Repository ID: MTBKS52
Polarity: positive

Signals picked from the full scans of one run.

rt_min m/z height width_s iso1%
13.58 861.480 2.6e1 5 -
13.58 541.341 2.5e1 4 -
13.59 947.529 8.8e1 5 53
13.59 528.331 6.3e1 7 -
13.59 1019.448 4.6e1 7 -
13.59 713.200 4.3e1 9 -
13.59 538.184 4.1e1 10 -
13.60 512.223 6.6e1 13 42
13.60 1043.433 2.3e1 11 -
13.60 685.126 2.2e1 8 -
13.61 270.599 4.1e1 16 -
13.61 712.189 2.4e1 6 -
13.61 845.496 2.3e1 4 -
13.63 313.266 5.7e1 5 -
13.63 840.494 3.9e1 4 -
13.65 580.203 2.8e1 5 -
13.66 540.194 7.9e1 6 -
13.67 839.489 5.9e1 4 -
13.68 182.963 3.0e1 10 -
13.68 186.978 2.3e1 4 -
13.70 143.958 3.9e1 12 -
13.71 417.238 7.9e1 12 -
13.71 457.235 3.8e1 14 -
13.71 277.218 3.2e1 4 -
13.71 101.071 2.6e1 8 -
13.72 333.135 2.4e1 3 -
13.72 840.504 3.7e1 9 -
13.72 376.315 2.2e1 3 -
13.73 607.242 7.4e1 5 -
13.73 895.413 2.6e1 8 -
13.73 861.489 2.6e1 5 -
13.74 263.237 3.0e1 6 -
13.75 336.323 8.8e1 7 -
13.75 639.123 2.5e1 5 -
13.76 506.250 3.5e1 4 -
13.78 599.398 2.4e1 3 -
13.78 418.247 2.3e1 4 -
13.78 747.426 3.4e1 4 -
13.79 113.014 3.0e1 24 -
13.79 186.980 2.6e1 5 -
13.80 263.233 2.9e1 4 -
13.81 184.989 6.5e1 12 -
13.81 140.993 2.8e1 8 -
13.82 140.997 4.3e1 13 -
13.82 182.967 3.1e1 5 -
13.83 280.263 3.5e1 4 -
13.83 897.450 2.5e1 4 -
13.84 550.387 8.8e1 4 38
13.84 184.985 5.9e1 13 -
13.85 141.982 5.0e1 8 -
13.86 145.956 2.4e1 12 -
13.87 505.243 2.7e1 7 -
13.88 139.987 7.1e1 5 -
13.88 186.982 3.5e1 3 -
13.88 182.963 2.8e1 3 -
13.89 113.017 2.8e1 8 -
13.90 241.883 2.3e1 16 -
13.94 143.961 5.7e1 21 -
13.94 895.402 2.9e1 5 -
13.94 142.992 2.1e1 12 -
13.96 111.519 6.0e1 51 -
13.97 417.245 5.0e1 4 -
13.98 184.985 6.3e1 7 -
13.99 840.496 3.4e1 6 -
13.99 991.562 2.1e1 6 -
14.00 600.414 8.8e1 3 46
14.00 617.423 8.3e1 4 -
14.00 599.409 7.9e1 6 -
14.00 633.414 6.5e1 4 -
14.00 141.983 5.3e1 20 -
14.00 616.417 4.4e1 5 -
14.00 615.409 4.2e1 6 -
14.00 457.227 2.6e1 3 -
14.00 600.420 7.9e1 5 51
14.00 599.402 7.6e1 5 -
14.00 616.404 4.7e1 7 -
14.00 550.388 4.3e1 4 -
14.00 186.984 3.8e1 10 -
14.00 245.882 2.6e1 6 -
14.00 383.260 2.2e1 4 -
14.01 429.262 2.4e1 4 -
14.02 182.964 3.0e1 2 -
14.03 113.014 3.0e1 24 -
14.03 145.957 2.6e1 4 -
14.04 115.965 3.1e1 37 -
14.05 140.995 4.0e1 14 -
14.05 417.237 4.0e1 11 -
14.05 101.067 2.3e1 6 -
14.07 383.237 7.5e1 3 -
14.07 411.200 6.6e1 3 42
14.07 377.258 3.3e1 4 -
14.08 356.283 4.8e1 4 -
14.08 511.132 3.3e1 3 -
14.08 206.104 2.8e1 4 -
14.08 113.013 2.3e1 4 -
14.10 374.306 4.6e1 6 -
14.11 223.987 2.1e1 10 -
14.12 243.886 3.9e1 21 -
14.13 374.300 5.5e1 5 -
14.13 895.425 3.5e1 5 -
14.15 332.145 3.4e1 4 -
14.15 235.173 2.1e1 5 -
14.16 261.223 7.5e1 4 -
14.16 333.150 5.2e1 4 -
14.16 610.364 3.8e1 5 -
14.16 897.409 2.7e1 7 -
14.16 109.101 2.3e1 3 -
14.16 225.043 2.2e1 3 -
14.16 123.116 2.1e1 4 -
14.17 616.416 3.7e1 7 -
14.17 182.962 3.2e1 11 -
14.18 141.987 3.3e1 5 -
14.21 736.444 7.6e1 7 -
14.21 991.556 4.1e1 8 65
14.21 551.429 3.8e1 4 -
14.21 691.411 3.6e1 7 -
14.21 425.286 3.3e1 4 -
14.21 707.403 9.2e1 3 -
14.21 667.377 7.6e1 5 -
14.21 815.386 6.2e1 4 64
14.21 273.081 5.6e1 5 -
14.21 768.386 5.1e1 7 -
14.21 806.383 5.1e1 3 -
14.21 749.428 4.1e1 3 -
14.21 765.384 4.1e1 4 -
14.21 513.388 3.3e1 3 -
14.21 764.392 3.3e1 3 -
14.21 831.283 2.8e1 4 -
14.21 489.351 2.6e1 5 -
14.21 609.368 2.3e1 4 -
14.22 1443.915 5.1e1 3 74
14.22 1094.648 4.4e1 2 120
14.22 726.402 3.2e1 3 -
14.22 725.400 3.1e1 4 -
14.23 757.519 6.7e1 6 55
14.23 505.355 3.9e1 3 -
14.23 867.314 3.5e1 6 69
14.23 833.294 2.3e1 4 -
14.24 184.985 5.0e1 5 -
14.24 649.410 4.4e1 9 -
14.25 243.886 3.9e1 6 -
14.25 665.406 2.9e1 4 -
14.25 145.957 2.3e1 5 -
14.27 806.390 3.0e1 3 -
14.27 383.197 2.6e1 5 -
14.27 433.245 8.1e1 7 24
14.27 741.416 5.5e1 3 -
14.27 353.269 4.8e1 5 -
14.27 335.151 4.1e1 4 -
14.27 694.462 4.1e1 3 -
14.27 377.263 3.7e1 4 -
14.27 831.301 3.0e1 4 -
14.27 269.176 2.5e1 7 -
14.28 767.391 9.2e1 8 -
14.28 245.225 6.0e1 3 -
14.28 815.395 5.8e1 4 52
14.28 814.400 5.5e1 7 -
14.28 650.423 2.4e1 8 -
14.28 714.466 2.2e1 5 -
14.29 271.193 8.8e1 8 -
14.29 660.448 2.4e1 3 -
14.29 356.284 2.3e1 5 -
14.29 654.407 2.1e1 4 -
14.30 355.285 8.6e1 3 31
14.30 317.209 6.4e1 4 -
14.30 654.424 2.9e1 4 -
14.30 417.246 2.9e1 9 -
14.30 642.454 2.3e1 4 -
14.30 992.561 2.2e1 6 82
14.30 841.494 2.1e1 8 -
14.30 645.420 2.1e1 5 48
14.31 582.402 8.8e1 3 -
14.31 383.255 8.1e1 4 -
14.31 655.405 5.0e1 4 -
14.31 167.105 4.5e1 4 -
14.31 233.148 2.9e1 3 -
14.31 299.198 2.9e1 2 -
14.31 409.269 2.6e1 3 -
14.31 689.398 2.4e1 6 -
14.32 573.392 7.8e1 5 55
14.32 598.395 4.3e1 6 -
14.32 365.249 2.7e1 4 -
14.32 140.996 4.9e1 22 -
14.32 145.956 3.0e1 20 -
14.32 186.985 2.8e1 6 -
14.32 895.431 2.8e1 4 54
14.32 291.199 2.1e1 5 -
14.33 115.967 2.5e1 7 -
14.37 284.910 2.1e1 4 -
14.43 184.987 6.3e1 16 -
14.43 141.982 4.8e1 10 -
14.44 600.418 3.8e1 3 -
14.44 113.015 3.5e1 27 -
14.44 537.198 2.2e1 7 -
14.45 140.993 4.3e1 8 -
14.45 839.507 3.5e1 12 -
14.47 223.992 2.1e1 12 -
14.48 861.472 2.3e1 7 -
14.49 613.216 3.7e1 16 -
14.49 101.070 2.6e1 17 -
